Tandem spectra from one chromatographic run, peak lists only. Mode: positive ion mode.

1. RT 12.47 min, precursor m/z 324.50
over 70%: m/z 314.230 315.134
30 to 70%: m/z 229.094 275.100 296.135 313.146 314.148
10 to 30%: m/z 241.097 255.113 269.129 283.108 287.137 297.124 307.126

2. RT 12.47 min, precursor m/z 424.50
over 70%: m/z 412.282
30 to 70%: m/z 337.250 413.287
10 to 30%: m/z 319.241 338.253 414.296
up to 10%: m/z 158.079 185.128 209.131 213.160 227.141 295.231 320.241 415.301

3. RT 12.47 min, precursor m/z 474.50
over 70%: m/z 412.283
30 to 70%: m/z 337.250 413.288 430.294 448.304 466.315
10 to 30%: m/z 227.145 319.240 338.255 414.292 431.299 449.309 467.320
up to 10%: m/z 209.131

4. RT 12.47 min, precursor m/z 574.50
over 70%: m/z 517.246 526.247 557.232 559.159
30 to 70%: m/z 357.275 412.287 510.277 542.226 553.253 554.255 558.230 560.163 567.181 568.274

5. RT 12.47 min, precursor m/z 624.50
over 70%: m/z 414.303 542.229 608.130 610.174
30 to 70%: m/z 355.074 381.316 399.326 417.334 432.311 609.341 611.184 612.181
10 to 30%: m/z 415.305 526.256

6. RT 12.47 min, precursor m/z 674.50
over 70%: m/z 667.341
30 to 70%: m/z 542.226 664.305 665.306 668.344
10 to 30%: m/z 333.110 491.315 529.208 651.268 651.367 661.293 663.266 666.303 669.346

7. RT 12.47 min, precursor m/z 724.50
over 70%: m/z 703.199 721.221
30 to 70%: m/z 499.107 701.216 712.330 719.230 722.215
10 to 30%: m/z 255.111 488.294 542.229 704.223 705.225 705.278 709.258

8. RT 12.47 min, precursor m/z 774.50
over 70%: m/z 488.297 504.274
30 to 70%: m/z 120.078 159.088 315.134 466.323 542.226 753.402 755.373 756.284 759.410 762.423 769.399 770.380

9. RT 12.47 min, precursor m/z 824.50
over 70%: m/z 488.298 504.272
30 to 70%: m/z 120.081 159.090 489.298 542.232 810.385 813.429
10 to 30%: m/z 129.102 505.275 627.331 807.997 812.378 815.422

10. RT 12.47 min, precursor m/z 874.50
over 70%: m/z 504.269
30 to 70%: m/z 505.277
10 to 30%: m/z 120.080 129.100 159.089 488.296 542.224 763.403 853.828 854.033 855.008 855.753 856.933 863.986

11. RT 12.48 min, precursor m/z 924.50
over 70%: m/z 466.313
30 to 70%: m/z 412.284 430.294 448.303 467.317
10 to 30%: m/z 413.286 431.298 504.269
up to 10%: m/z 449.309 483.338 488.294 907.246 910.258 915.445

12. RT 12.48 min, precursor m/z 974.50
over 70%: m/z 504.270 969.581
30 to 70%: m/z 488.296 505.272 953.607 970.587
10 to 30%: m/z 506.273 954.613 955.603 971.588 972.577
up to 10%: m/z 489.297 526.251 933.628

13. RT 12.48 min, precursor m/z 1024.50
over 70%: m/z 1007.534
30 to 70%: m/z 504.273 542.231 1008.539 1009.537
10 to 30%: m/z 543.226 1001.553 1006.154 1007.878 1008.674 1010.531 1013.538 1014.543
up to 10%: m/z 1006.289

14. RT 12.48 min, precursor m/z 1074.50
over 70%: m/z 504.270
30 to 70%: m/z 542.225 1044.635 1047.515 1051.307 1060.502 1061.557 1061.911 1065.511 1072.629
10 to 30%: m/z 466.310 1058.527 1063.496 1070.799

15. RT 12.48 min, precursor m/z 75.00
over 70%: m/z 59.048
10 to 30%: m/z 53.001 61.028 69.043
up to 10%: m/z 51.024 53.040 56.048 60.052 60.081 61.040 67.052 68.051 70.067 72.079

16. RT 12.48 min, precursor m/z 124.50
over 70%: m/z 118.086
30 to 70%: m/z 58.065
10 to 30%: m/z 59.048 59.072 65.038 70.066 72.079 77.037 91.052 108.077 109.009 114.093 121.030
up to 10%: m/z 116.066

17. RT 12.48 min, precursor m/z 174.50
over 70%: m/z 149.020
30 to 70%: m/z 65.038 84.957 117.057 120.080 133.062 134.057 135.041 162.054 163.040 165.071 171.147
10 to 30%: m/z 132.084 158.151

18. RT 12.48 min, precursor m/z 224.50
over 70%: m/z 149.023 205.157
30 to 70%: m/z 69.069 95.082 121.062 133.101 145.096 159.066 161.131 207.161 208.169 214.179 220.178
10 to 30%: m/z 81.068

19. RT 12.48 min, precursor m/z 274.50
over 70%: m/z 149.023
10 to 30%: m/z 150.027 209.116 255.110
up to 10%: m/z 121.029 167.071 169.099 179.070 205.091 221.152 227.115 251.128 257.162 262.059

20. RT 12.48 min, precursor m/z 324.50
over 70%: m/z 315.137
30 to 70%: m/z 229.096 296.140 297.122 314.152 314.235
10 to 30%: m/z 85.029 227.120 255.115 269.129 271.111 275.103 313.154 316.141

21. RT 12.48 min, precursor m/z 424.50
over 70%: m/z 412.283
30 to 70%: m/z 337.252 413.288 414.298
10 to 30%: m/z 209.132 319.240 338.256 415.302
up to 10%: m/z 158.080 213.162 227.143 295.223 320.248 339.265

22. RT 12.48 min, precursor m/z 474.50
over 70%: m/z 412.282
30 to 70%: m/z 337.250 413.286 430.292 466.314
10 to 30%: m/z 319.240 338.253 414.292 431.298 448.304 449.307 467.319
up to 10%: m/z 209.132 227.144

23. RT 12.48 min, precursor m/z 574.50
over 70%: m/z 526.249 559.155
30 to 70%: m/z 357.269 510.269 517.242 542.231 555.318 557.229 558.239 559.247 560.174 563.272
10 to 30%: m/z 551.323 553.300

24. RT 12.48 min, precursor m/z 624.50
over 70%: m/z 610.166
30 to 70%: m/z 355.069 381.317 399.326 414.299 432.305 542.226 608.132 611.181 612.182
10 to 30%: m/z 417.334 450.321 608.343 609.137

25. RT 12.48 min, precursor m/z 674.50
over 70%: m/z 667.342
30 to 70%: m/z 529.208 542.226 664.303 665.300 668.342
10 to 30%: m/z 299.138 315.102 333.114 429.160 526.250 651.349 661.285 669.344

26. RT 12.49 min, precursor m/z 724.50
over 70%: m/z 703.206 719.233
30 to 70%: m/z 499.116 542.227 701.216 704.209 705.218 720.242 721.219
10 to 30%: m/z 488.298 706.328 707.309 709.264 722.222

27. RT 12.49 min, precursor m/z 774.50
over 70%: m/z 488.294 504.268
30 to 70%: m/z 120.079 129.101 159.091 315.131 542.228 751.330 755.375 756.419 762.921 763.395 768.410 769.376

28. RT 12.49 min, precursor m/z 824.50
over 70%: m/z 504.270
30 to 70%: m/z 120.078 488.295 542.222 805.429
10 to 30%: m/z 129.101 159.090 412.282 466.321 489.303 807.910 809.405 810.393 814.428

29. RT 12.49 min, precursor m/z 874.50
over 70%: m/z 504.272
30 to 70%: m/z 505.271 854.404 857.465
10 to 30%: m/z 120.079 129.101 488.301 542.229 852.873 853.788 855.466 864.466 867.974 869.583

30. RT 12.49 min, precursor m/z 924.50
over 70%: m/z 466.314
30 to 70%: m/z 412.284 430.292 448.302 467.316
10 to 30%: m/z 431.298 488.293 504.264 908.562
up to 10%: m/z 413.286 449.307 483.337 542.219 915.630

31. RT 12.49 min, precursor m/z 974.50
over 70%: m/z 504.271 969.581
30 to 70%: m/z 505.277 953.605 970.588
10 to 30%: m/z 488.299 506.273 954.614 955.616 971.588
up to 10%: m/z 489.299 526.253 933.623 972.577

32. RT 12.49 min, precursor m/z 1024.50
over 70%: m/z 1007.538
30 to 70%: m/z 542.227 1008.542 1009.539
10 to 30%: m/z 504.272 543.228 544.232 1002.513 1006.291 1006.580 1006.757 1010.540 1011.568 1013.545

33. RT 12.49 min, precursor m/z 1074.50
over 70%: m/z 504.268
30 to 70%: m/z 542.230 1047.985 1061.915 1072.541
10 to 30%: m/z 466.311 505.279 1029.516 1030.519 1042.502 1046.212 1047.201 1057.425 1059.690

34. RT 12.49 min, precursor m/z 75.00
over 70%: m/z 59.049
10 to 30%: m/z 51.023 53.002 53.039 58.068 69.044 72.081
up to 10%: m/z 57.068 58.029 60.053 60.082 61.029 65.038 70.069

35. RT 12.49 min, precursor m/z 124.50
over 70%: m/z 118.084
30 to 70%: m/z 58.065 59.048 121.031
10 to 30%: m/z 59.071 65.038 73.063 77.036 91.053 93.056 105.066 107.075 119.084 122.097

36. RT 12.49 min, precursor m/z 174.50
over 70%: m/z 149.022
30 to 70%: m/z 77.039 84.958 89.059 105.068 117.061 131.084 134.059 135.043 152.059 163.038
10 to 30%: m/z 158.151 159.071 161.095

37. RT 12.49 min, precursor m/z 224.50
over 70%: m/z 205.158
30 to 70%: m/z 149.023
10 to 30%: m/z 81.068 95.084 119.084 159.065 161.132 165.056 179.142 203.144 208.170 209.177 214.180 220.181

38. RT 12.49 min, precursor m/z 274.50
over 70%: m/z 149.024
10 to 30%: m/z 150.028 205.087 255.114
up to 10%: m/z 121.030 151.076 167.074 179.071 209.118 211.089 227.119 237.112 251.130 257.162

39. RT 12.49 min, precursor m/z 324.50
over 70%: m/z 315.137
30 to 70%: m/z 269.128 296.141 314.149 314.232
10 to 30%: m/z 85.029 229.099 255.111 275.107 283.109 297.123 313.152 316.137 319.240

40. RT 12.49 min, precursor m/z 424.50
over 70%: m/z 412.283
30 to 70%: m/z 337.251 413.287 414.296
10 to 30%: m/z 209.132 319.240 338.254 415.301
up to 10%: m/z 158.080 199.147 213.162 227.142 320.241 339.263

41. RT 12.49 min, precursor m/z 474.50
over 70%: m/z 412.282
30 to 70%: m/z 337.250 413.286 430.293 466.313
10 to 30%: m/z 319.241 338.255 414.293 431.297 448.303 449.309 467.318
up to 10%: m/z 209.132 320.244

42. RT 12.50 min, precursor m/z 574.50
over 70%: m/z 557.233 559.160
30 to 70%: m/z 517.249 526.240 542.225 551.502 553.280 554.262 555.253 558.239 563.346 568.236 569.220 571.228

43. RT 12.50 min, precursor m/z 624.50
over 70%: m/z 414.303 610.179
30 to 70%: m/z 355.073 381.315 399.328 417.334 432.308 450.326 542.231 608.138 611.179 612.189
10 to 30%: m/z 415.309 618.390

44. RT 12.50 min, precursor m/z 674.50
over 70%: m/z 664.305 667.341
30 to 70%: m/z 299.138 429.168 542.225 665.273 668.343
10 to 30%: m/z 491.313 526.243 529.206 651.347 661.293 663.271 669.349

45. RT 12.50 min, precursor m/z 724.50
over 70%: m/z 703.207 719.233 721.215
30 to 70%: m/z 499.108 542.227 704.199 705.228 720.232 722.222
10 to 30%: m/z 255.113 701.215 702.277 705.298 709.236

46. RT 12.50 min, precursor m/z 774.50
over 70%: m/z 488.295 504.274 542.234
30 to 70%: m/z 86.095 120.080 129.103 159.093 315.137 466.322 489.297 705.370 758.211 760.438 762.902

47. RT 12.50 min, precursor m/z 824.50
over 70%: m/z 504.274
30 to 70%: m/z 86.097 120.081 129.105 159.094 466.316 488.298 542.232 675.366 762.908 806.438 813.429
10 to 30%: m/z 412.292 505.281

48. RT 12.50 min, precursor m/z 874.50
over 70%: m/z 504.275
30 to 70%: m/z 853.983 857.445
10 to 30%: m/z 120.082 159.094 488.297 505.277 851.440 855.221 855.394 855.518 859.465 863.984 864.493

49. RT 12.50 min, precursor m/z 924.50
over 70%: m/z 466.316
30 to 70%: m/z 412.286 430.296 448.306 467.319
10 to 30%: m/z 413.290 431.299 488.299 504.270 908.553 909.383 915.615
up to 10%: m/z 449.305 916.614

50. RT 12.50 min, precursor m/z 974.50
over 70%: m/z 504.272
30 to 70%: m/z 488.299 505.277 953.606 969.582 970.588
10 to 30%: m/z 489.305 506.273 954.615 955.607 971.592 972.597
up to 10%: m/z 526.257 971.960

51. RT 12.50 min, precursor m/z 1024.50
over 70%: m/z 542.227 1007.532
30 to 70%: m/z 543.222 1008.533 1009.541
10 to 30%: m/z 504.272 1003.894 1005.211 1005.337 1006.250 1006.575 1008.091 1010.517 1013.525

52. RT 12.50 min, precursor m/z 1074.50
over 70%: m/z 504.272
30 to 70%: m/z 1044.749 1045.614 1051.765 1056.515 1061.556 1061.916 1062.254 1066.669 1067.009 1067.452 1070.478 1071.682 1072.495

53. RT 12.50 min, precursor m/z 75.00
over 70%: m/z 59.048
10 to 30%: m/z 53.001 61.038 69.043
up to 10%: m/z 50.014 53.032 57.032 60.047 60.078 61.027 62.017 70.067 72.044 72.081

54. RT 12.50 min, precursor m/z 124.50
over 70%: m/z 58.064 118.086
30 to 70%: m/z 59.049 65.039 73.063 93.058
10 to 30%: m/z 51.022 70.064 72.078 77.038 108.075 109.010 119.085 121.030

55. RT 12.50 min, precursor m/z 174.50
over 70%: m/z 135.046 149.024 163.042 165.073
30 to 70%: m/z 77.040 91.057 93.068 105.069 120.080 125.096 135.107 152.062 162.114 170.100

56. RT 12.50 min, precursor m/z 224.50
over 70%: m/z 95.087 149.026
30 to 70%: m/z 55.054 57.070 67.055 69.071 81.070 91.055 93.073 119.086 159.066 161.134 205.160 217.113

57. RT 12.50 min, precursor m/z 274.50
over 70%: m/z 149.023
10 to 30%: m/z 150.026 255.115
up to 10%: m/z 121.029 167.073 179.070 201.047 205.086 209.116 239.161 246.050 251.130 256.289 257.162

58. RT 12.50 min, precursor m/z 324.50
over 70%: m/z 314.231 315.135
30 to 70%: m/z 229.097 269.126 297.128 314.148
10 to 30%: m/z 85.028 227.119 255.112 275.104 283.105 296.139 313.154 316.249

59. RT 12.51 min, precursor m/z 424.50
over 70%: m/z 412.287
30 to 70%: m/z 337.255 413.291 414.302
10 to 30%: m/z 319.244 338.259
up to 10%: m/z 158.081 209.133 213.163 227.144 295.225 320.246 339.269 415.304

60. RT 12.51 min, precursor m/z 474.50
over 70%: m/z 412.286
30 to 70%: m/z 337.255 338.258 413.290 430.297 466.318
10 to 30%: m/z 319.244 414.298 431.304 448.308 449.311 467.324
up to 10%: m/z 227.146 432.308

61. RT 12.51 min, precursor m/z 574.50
over 70%: m/z 526.251 557.233 559.153
30 to 70%: m/z 381.317 510.280 517.244 542.227 553.295 555.290 560.172 567.279 569.287 570.217 572.267

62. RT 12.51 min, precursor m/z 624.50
over 70%: m/z 381.315 399.324 414.300 542.225 610.180
30 to 70%: m/z 355.069 417.333 432.311 433.318 575.362 608.133 611.186 611.377 612.187

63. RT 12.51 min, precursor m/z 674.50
over 70%: m/z 667.344
30 to 70%: m/z 299.140 429.163 542.230 664.303 665.240 668.349
10 to 30%: m/z 491.313 529.205 651.355 661.293 663.281 665.304 669.343

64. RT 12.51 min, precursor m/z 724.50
over 70%: m/z 703.202 719.237
30 to 70%: m/z 499.118 704.203 720.246 721.217
10 to 30%: m/z 255.113 488.298 542.223 701.237 705.203 708.297 720.423 722.212

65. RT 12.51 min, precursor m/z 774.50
over 70%: m/z 120.081 129.103 159.092 504.275 762.908
30 to 70%: m/z 86.097 315.136 412.287 488.305 542.227 755.398 758.201 759.212 763.411

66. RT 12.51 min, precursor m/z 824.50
over 70%: m/z 504.273
30 to 70%: m/z 86.097 120.082 129.104 159.094 412.285 488.299 762.903 801.427 805.565 806.443 809.975 810.450 822.427

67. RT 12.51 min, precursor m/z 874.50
over 70%: m/z 504.273
30 to 70%: m/z 86.097 120.081 129.102 159.091 762.905 850.716 852.528 853.766 854.421 855.082 855.602 856.381 864.472

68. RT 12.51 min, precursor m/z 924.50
over 70%: m/z 466.319
30 to 70%: m/z 412.285 430.296 448.310 467.320
10 to 30%: m/z 413.290 431.295 488.296 504.275 907.644 907.991 908.095 909.471 910.489

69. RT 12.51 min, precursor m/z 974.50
over 70%: m/z 504.276
30 to 70%: m/z 488.302 505.279 953.607 969.587 970.589
10 to 30%: m/z 489.306 506.279 954.621 955.613 969.081 971.592
up to 10%: m/z 972.129 972.610

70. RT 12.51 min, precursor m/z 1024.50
over 70%: m/z 1007.533
30 to 70%: m/z 542.232 1005.279 1006.540 1006.662 1008.191 1008.538 1009.527 1013.526 1014.556
10 to 30%: m/z 504.270 1005.978 1006.785 1010.510

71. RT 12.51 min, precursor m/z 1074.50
over 70%: m/z 504.274
30 to 70%: m/z 1042.557 1043.153 1051.376 1051.471 1053.612 1059.343 1061.575 1061.910 1062.254 1062.584 1067.041

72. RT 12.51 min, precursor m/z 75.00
over 70%: m/z 59.050
10 to 30%: m/z 53.001 60.052 61.032 69.044
up to 10%: m/z 53.038 55.053 56.048 58.062 60.083 63.993 65.038 70.046 70.063

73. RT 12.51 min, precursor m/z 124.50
over 70%: m/z 118.083
30 to 70%: m/z 58.063 59.046 59.070 73.063
10 to 30%: m/z 57.070 65.035 72.078 81.065 91.054 106.063 107.067 109.007 121.086

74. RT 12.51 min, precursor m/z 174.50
over 70%: m/z 135.044 149.025
30 to 70%: m/z 67.054 77.038 93.059 134.058 149.127 152.062 162.111 163.042 164.045 164.125 170.096 171.155

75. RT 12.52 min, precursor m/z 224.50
over 70%: m/z 149.023 205.158
10 to 30%: m/z 69.070 81.071 91.053 95.086 145.101 159.062 177.126 179.142 197.155 214.178 219.173 220.181

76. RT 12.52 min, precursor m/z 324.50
over 70%: m/z 314.147 315.133
30 to 70%: m/z 269.125 275.099 297.122 314.235 316.245
10 to 30%: m/z 85.026 229.098 271.107 283.104 313.152 315.238 316.132

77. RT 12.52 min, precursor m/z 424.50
over 70%: m/z 412.287
30 to 70%: m/z 337.256 413.292 414.301
10 to 30%: m/z 209.134 319.244 338.259 415.301
up to 10%: m/z 158.080 185.121 199.149 227.143 339.270 401.113

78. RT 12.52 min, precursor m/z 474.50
over 70%: m/z 412.285
30 to 70%: m/z 337.254 413.290 430.297 466.318
10 to 30%: m/z 319.244 338.259 414.296 431.301 448.308 449.313 467.324
up to 10%: m/z 209.132 227.146

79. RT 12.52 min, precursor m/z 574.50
over 70%: m/z 526.248 559.149
30 to 70%: m/z 373.221 527.257 542.216 554.258 557.228 563.265 564.212 568.232 570.286
10 to 30%: m/z 412.293 517.240 552.308

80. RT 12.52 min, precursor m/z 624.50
over 70%: m/z 610.171
30 to 70%: m/z 355.071 381.315 399.327 414.298 417.335 432.310 526.262 542.232 608.134 611.177
10 to 30%: m/z 600.196 611.372 612.187

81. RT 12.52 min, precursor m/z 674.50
over 70%: m/z 667.346
30 to 70%: m/z 299.139 664.308 668.347
10 to 30%: m/z 429.167 491.313 529.212 542.230 651.361 653.297 661.288 663.264 665.258 665.314

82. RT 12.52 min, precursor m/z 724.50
over 70%: m/z 703.203 719.233
30 to 70%: m/z 499.111 704.204 720.237 721.214
10 to 30%: m/z 120.081 159.093 542.226 701.206 705.218 705.299 709.249 722.233

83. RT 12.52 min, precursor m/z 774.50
over 70%: m/z 120.079 129.100 159.090
30 to 70%: m/z 70.063 86.094 488.299 504.272 505.274 542.225 757.410 762.902 763.400 763.904 764.385

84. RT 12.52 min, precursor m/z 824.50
over 70%: m/z 120.080 159.091 504.270
30 to 70%: m/z 70.065 86.097 129.103 488.302 762.912 763.406 803.288 809.967 814.433 815.445 822.426

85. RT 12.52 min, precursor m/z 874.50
over 70%: m/z 120.081 159.093 504.272 853.086 854.311 854.430
30 to 70%: m/z 86.097 129.102 762.895 854.982 855.206 855.448 857.979 872.529

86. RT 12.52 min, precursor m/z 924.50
over 70%: m/z 466.315
30 to 70%: m/z 412.286 430.295 448.306 467.320 908.024 909.331
10 to 30%: m/z 504.270 906.842 909.494 909.855 910.761 911.933 921.957

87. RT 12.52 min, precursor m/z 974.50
over 70%: m/z 504.273
30 to 70%: m/z 505.276 953.605 969.590 970.587
10 to 30%: m/z 488.298 489.302 506.272 954.606 969.133 971.573 972.057
up to 10%: m/z 969.354 972.605

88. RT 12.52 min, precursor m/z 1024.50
over 70%: m/z 1005.213 1006.766
30 to 70%: m/z 1007.545 1008.073 1008.522
10 to 30%: m/z 504.277 542.229 1003.800 1005.381 1005.541 1006.058 1006.182 1009.532 1009.835

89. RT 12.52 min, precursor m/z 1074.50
over 70%: m/z 504.275 1051.543 1061.575 1062.258 1063.285 1071.449
30 to 70%: m/z 1050.964 1052.567

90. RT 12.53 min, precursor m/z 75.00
over 70%: m/z 59.049
10 to 30%: m/z 53.002 61.038 69.045
up to 10%: m/z 53.039 54.004 55.052 56.048 57.071 60.050 60.080 70.065 72.043 72.082

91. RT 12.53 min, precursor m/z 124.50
over 70%: m/z 58.065 118.088
30 to 70%: m/z 91.053 121.030
10 to 30%: m/z 59.048 65.039 70.065 77.038 85.067 93.055 106.064 109.011 115.049 122.095

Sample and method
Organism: Homo sapiens
MS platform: TripleTOF 5600+
This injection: material: serum; method: SWATH positive mode; clinical group: NASH with hepatocellular carcinoma
Study: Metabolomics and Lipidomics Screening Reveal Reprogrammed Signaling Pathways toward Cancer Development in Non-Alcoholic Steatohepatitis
